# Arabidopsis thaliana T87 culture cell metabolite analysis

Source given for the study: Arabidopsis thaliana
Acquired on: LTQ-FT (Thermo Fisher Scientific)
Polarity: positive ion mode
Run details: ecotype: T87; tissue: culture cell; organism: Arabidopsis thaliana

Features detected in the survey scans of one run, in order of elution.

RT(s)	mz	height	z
2668	423.267	6.6e3	-
2668	312.660	3.5e3	-
2669	271.188	2.7e4	-
2671	229.140	2.1e3	-
2672	731.543	3.0e3	-
2677	596.311	7.6e3	-
2677	598.308	5.0e3	-
2677	708.465	4.5e3	-
2677	207.159	3.5e3	-
2679	252.217	7.1e3	-
2679	579.285	7.0e3	-
2679	708.490	4.1e3	-
2679	229.141	3.8e3	-
2679	324.207	2.4e3	-
2680	619.287	9.6e3	-
2680	391.284	6.3e3	-
2680	614.331	6.2e3	-
2680	601.266	5.9e3	-
2681	703.511	5.8e3	-
2681	701.373	4.4e3	-
2681	710.482	4.1e3	-
2681	597.305	1.8e4	-
2681	664.464	3.7e3	-
2683	295.267	7.6e3	-
2687	732.557	2.9e3	-
2689	679.379	5.2e3	-
2690	336.208	6.2e3	-
2691	294.265	2.6e4	-
2691	338.687	5.1e3	-
2691	327.694	3.8e3	-
2692	637.381	9.9e3	-
2692	677.354	8.2e3	-
2692	655.373	7.1e3	-
2692	336.204	3.2e3	-
2693	511.289	1.1e4	-
2693	489.306	7.3e3	-
2693	493.338	6.6e3	-
2694	506.333	1.6e4	1
2694	730.539	7.2e3	-
2694	327.696	4.9e3	-
2694	1331.760	4.1e3	-
2694	338.690	2.2e3	-
2695	708.466	3.4e3	-
2695	678.357	3.0e3	-
2696	250.209	5.0e3	-
2696	272.191	3.4e3	-
2697	338.683	2.1e3	-
2698	223.450	4.5e3	-
2698	416.215	3.6e3	-
2699	432.239	1.8e4	-
2699	460.261	9.2e3	-
2699	230.133	3.1e3	-
2700	437.194	3.0e4	1
2700	851.399	8.0e3	1
2700	620.438	6.7e3	-
2700	230.135	3.9e3	-
2701	294.265	1.9e4	1
2701	432.230	2.9e3	-
2702	437.186	4.2e3	-
2702	685.461	2.3e3	-
2703	415.212	1.7e4	-
2703	453.168	1.0e4	-
2703	473.265	6.5e3	-
2703	433.241	5.4e3	-
2703	460.275	4.4e3	-
2703	461.264	2.8e3	-
2704	867.373	1.2e4	1
2704	1078.691	5.7e3	1
2704	708.490	4.2e3	-
2706	272.191	6.2e3	-
2706	742.293	4.9e3	-
2707	460.261	4.7e3	-
2708	682.325	1.3e4	1
2708	733.479	4.6e3	-
2710	252.216	4.3e3	-
2711	304.300	4.3e3	-
2711	709.479	1.0e4	-
2711	520.355	6.7e3	-
2711	475.298	3.8e3	-
2712	207.159	3.6e3	-
2713	224.185	3.6e3	-
2715	687.476	2.3e3	-
2716	710.483	4.2e3	-
2717	252.217	7.1e3	-
2718	596.311	7.9e3	-
2718	735.494	4.8e3	-
2719	338.237	5.3e3	-
2719	229.141	3.0e3	-
2719	478.293	2.5e3	-
2720	712.501	5.5e3	-
2722	361.314	1.3e4	-
2723	391.285	6.4e3	-
2724	338.239	1.1e4	-
2724	664.464	5.5e3	-
2724	702.487	4.6e3	-
2725	332.280	4.4e4	-
2725	579.284	8.2e3	-
2725	601.266	4.9e3	-
2726	360.306	1.2e4	-
2726	250.209	4.5e3	-
2726	708.466	4.3e3	-
2726	685.464	2.9e3	-
2730	272.192	5.5e3	-
2730	448.364	3.9e3	-
2731	381.262	3.6e4	1
2731	376.306	3.0e4	1
2731	381.255	6.1e3	-
2731	202.167	4.3e3	-
2731	202.170	2.7e3	-
2732	404.331	1.2e4	1
2732	687.477	3.0e3	-
2733	202.168	4.0e3	-
2735	295.268	5.7e3	-
2735	620.438	4.2e3	-
2736	294.267	4.3e3	-
2738	252.217	5.8e3	-
2741	733.479	5.7e3	-
2741	250.209	4.9e3	-
2741	353.208	4.4e3	-
2741	361.309	3.5e3	-
2742	685.482	1.8e4	1
2742	448.363	6.6e3	-
2742	682.324	6.3e3	-
2742	708.490	4.7e3	-
2743	710.483	6.0e3	-
2743	272.191	5.0e3	-
2744	332.275	1.1e4	-
2744	381.255	4.8e3	-
2745	704.524	1.7e4	-
2745	337.231	1.1e4	-
2745	353.209	5.8e3	-
2746	425.267	5.5e3	-
2747	338.239	1.0e4	-
2747	711.497	9.3e3	-
2747	703.512	6.1e3	-
2747	728.523	6.0e3	-
2747	207.159	3.7e3	-
2749	381.262	4.2e4	1
2749	713.513	7.0e3	-
2750	705.527	9.3e3	-
2750	250.209	3.7e3	-
2752	376.306	3.7e4	1
2752	404.331	1.5e4	-
2752	707.463	8.3e3	-
2752	202.168	6.8e3	-
2752	376.300	6.3e3	-
2753	294.264	2.8e4	-
2753	702.508	1.5e4	-
2753	381.255	7.7e3	-
2753	202.169	5.6e3	-
2753	597.305	5.6e3	-
2753	620.438	4.3e3	-
2753	381.266	3.9e3	-
2755	202.167	4.2e3	-
2756	271.188	2.5e4	-
2758	712.500	5.9e3	-
2759	249.205	1.6e4	-
2759	381.262	8.2e3	-
2760	672.418	4.5e4	1
2760	655.391	3.6e4	1
2760	1191.690	3.5e4	1
2760	354.272	2.4e4	-
2760	266.232	1.7e4	-
2760	538.315	7.7e3	-
2760	532.387	6.8e3	-
2761	1186.735	3.0e4	1
2761	526.303	1.5e4	-
2761	539.311	1.5e4	-
2761	1082.551	1.3e4	-
2761	538.295	1.1e4	-
2762	561.384	1.6e4	-
2762	349.224	7.6e3	-
2763	525.817	2.2e4	2
2763	799.439	2.1e4	-
2763	248.657	1.3e4	-
2763	348.885	1.1e4	-
2763	268.649	9.8e3	-
2763	514.807	8.4e3	-
2763	343.213	7.7e3	-
2764	677.374	4.3e4	1
2764	266.174	3.6e4	2
2764	534.296	3.4e4	2
2764	350.537	2.6e4	3
2764	266.173	2.5e4	2
2764	248.656	2.4e4	-
2764	523.324	2.4e4	-
2764	1305.769	2.2e4	2
2764	1067.590	2.2e4	-
2764	523.320	1.9e4	-
2764	257.659	1.7e4	-
2764	262.904	1.2e4	-
2764	498.322	1.1e4	-
2764	266.674	9.9e3	-
2764	257.658	9.6e3	-
2765	523.332	4.9e4	2
2765	1049.110	3.7e4	2
2765	525.801	3.7e4	2
2765	514.819	3.4e4	-
2765	1169.706	1.8e4	-
2765	350.541	1.5e4	3
2765	348.886	1.3e4	-
2765	523.841	1.1e4	-
2765	514.826	1.0e4	-
2765	532.365	1.0e4	-
2765	350.545	9.6e3	3
2766	791.453	4.4e4	2
2766	515.311	4.4e4	1
2766	537.292	3.9e4	-
2766	1217.706	3.4e4	-
2766	1049.671	2.9e4	-
2766	353.264	2.4e4	1
2766	268.652	2.1e4	-
2766	514.812	1.7e4	-
2766	248.653	1.5e4	-
2766	350.535	1.3e4	3
2767	497.301	4.7e4	1
2767	266.176	2.2e4	-
2767	257.661	1.9e4	-
2767	266.171	1.7e4	-
2767	350.873	1.4e4	-
2767	523.826	1.4e4	-
2767	1119.605	1.3e4	-
2767	268.654	1.2e4	-
2767	517.328	1.0e4	-
2767	1051.707	7.4e3	-
2768	533.340	2.3e4	-
2768	1048.609	2.2e4	-
2768	1053.581	2.1e4	-
2768	523.340	1.3e4	-
2768	348.888	1.3e4	-
2768	248.654	1.2e4	-
2768	1051.680	1.1e4	-
2768	268.650	1.1e4	-
2769	354.272	2.6e4	-
2769	1218.709	2.3e4	-
2769	663.396	1.4e4	-
2769	1218.841	1.2e4	-
2769	532.369	8.0e3	-
2770	1212.750	3.1e4	1
2770	553.278	2.3e4	-
2770	257.662	1.7e4	-
2770	560.366	6.7e3	-
2770	698.413	6.3e3	-
2770	698.433	4.5e4	-
2770	681.407	3.2e4	-
2770	1221.779	1.4e4	-
2770	353.272	8.4e3	-
2770	538.315	7.9e3	-
2771	539.311	1.3e4	-
2771	951.509	8.7e3	-
2772	703.389	3.3e4	-
2772	1223.795	1.2e4	-
2772	498.304	8.0e3	-
2772	515.337	5.6e3	-
2773	391.285	6.3e3	-
2775	271.188	2.4e4	-
2777	381.261	9.8e3	-
2777	709.479	9.5e3	-
2777	376.306	6.0e3	-
2778	704.392	1.3e4	-
2778	425.267	8.0e3	-
2778	703.512	6.4e3	-
2779	405.341	5.1e3	-
2780	699.437	1.6e4	-
2780	295.267	6.3e3	-
2781	708.490	5.5e3	-
2782	252.217	7.1e3	-
2786	728.523	6.6e3	-
2787	702.508	1.4e4	-
2787	207.159	3.5e3	-
2788	687.477	2.5e3	-
2788	685.461	2.5e3	-
2789	733.479	5.1e3	-
2789	708.466	4.2e3	-
2790	295.267	4.4e3	-
2792	707.463	9.8e3	-
2792	507.272	7.4e3	-
2793	685.461	3.4e3	-
2794	709.479	1.2e4	-
2795	294.264	2.9e4	-
2796	664.464	4.9e3	-
2799	686.485	8.3e3	-
2800	252.217	6.7e3	-
2802	620.438	6.2e3	-
2803	266.232	2.1e4	-
2803	268.651	1.5e4	-
2803	268.648	6.2e3	-
2803	707.464	5.2e3	-
2804	537.292	4.2e4	-
2804	1067.593	1.9e4	-
2804	791.955	1.6e4	2
2804	526.320	8.1e3	-
2805	553.278	2.2e4	-
2805	257.660	1.8e4	-
2805	257.663	9.7e3	-
2805	257.658	7.9e3	-
2805	730.539	7.8e3	-
2805	266.673	5.9e3	-
2806	515.311	4.0e4	1
2806	266.174	3.1e4	2
2806	271.188	2.5e4	-
2806	268.652	2.0e4	2
2806	266.173	1.7e4	2
2806	266.176	1.7e4	2
2806	353.264	1.7e4	-
2806	523.325	1.0e4	2
2806	348.886	8.1e3	-
2806	350.543	7.7e3	-
2806	350.535	6.6e3	-
2807	1046.620	3.1e4	1
2807	497.312	2.9e4	1
2807	560.380	2.7e4	-
2807	523.332	2.5e4	2
2807	257.661	1.7e4	2
2807	525.798	1.6e4	2
2807	1011.628	1.6e4	-
2807	350.537	1.6e4	3
2807	266.171	1.3e4	2
2807	677.375	1.2e4	-
2807	1119.608	1.1e4	-
2807	1047.698	7.9e3	-
2807	262.904	7.8e3	-
2807	1199.797	6.8e3	-
2807	605.291	6.3e3	-
2807	514.810	5.1e3	-
2808	525.809	5.2e4	2
2808	525.802	2.3e4	2
2808	525.817	1.3e4	-
2808	1109.576	1.3e4	-
2808	1218.841	1.2e4	-
2808	1223.794	1.1e4	1
2808	268.650	9.8e3	-
2808	348.888	6.9e3	-
2808	537.320	5.2e3	-
2808	534.295	1.9e4	2
2808	791.453	1.7e4	-
2808	514.819	1.2e4	-
2808	523.339	1.1e4	-
2808	350.541	1.1e4	3
2808	350.546	8.2e3	-
2808	523.320	6.4e3	-
2808	348.892	4.4e3	-
2809	268.653	2.1e4	-
2809	1216.826	9.7e3	-
2809	532.388	4.4e3	-
2810	538.295	1.0e4	-
2810	574.357	8.1e3	-
2811	1221.780	1.3e4	1
2811	1083.550	9.0e3	-
2812	268.653	1.4e4	-
2812	1219.842	6.7e3	-
2817	532.387	2.6e3	-
2819	332.279	4.1e3	-
2819	712.501	4.1e3	-
2820	294.264	2.3e4	-
2822	337.235	6.0e3	-
2824	437.194	7.9e3	-
2825	294.264	2.4e4	1
2825	551.283	4.9e3	-
2825	735.495	4.3e3	-
2825	229.141	4.0e3	-
2825	224.185	3.7e3	-
2825	702.487	2.2e3	-
2826	250.209	3.6e3	-
2827	546.328	6.3e3	-
2828	529.301	6.5e3	-
2828	252.217	5.7e3	-
2828	294.265	1.4e4	-
2830	708.466	4.9e3	-
2830	703.403	3.8e3	-
2831	351.694	4.5e3	-
2831	703.389	5.0e4	1
2831	698.433	4.7e4	1
2831	562.287	2.6e4	1
2831	534.255	1.3e4	-
2831	539.211	1.1e4	-
2831	519.353	5.4e3	-
2831	456.675	4.5e3	-
2832	681.407	3.0e4	1
2832	456.684	2.9e4	2
2832	349.217	3.8e3	-
2832	752.516	3.4e3	-
2833	249.206	2.1e4	-
2834	223.453	4.2e3	-
2834	228.342	2.7e3	-
2835	457.686	5.6e3	-
2836	912.361	1.6e4	1
2836	252.216	5.8e3	-
2837	513.304	1.2e4	-
2837	491.322	6.1e3	-
2838	249.206	2.6e4	1
2838	508.349	1.1e4	-
2838	456.690	3.4e3	-
2840	252.216	4.7e3	-
2840	735.495	4.1e3	-
2841	520.340	8.7e3	-
2841	425.290	8.3e3	-
2843	627.336	1.2e4	-
2843	252.216	5.3e3	-
2845	622.381	1.1e4	-
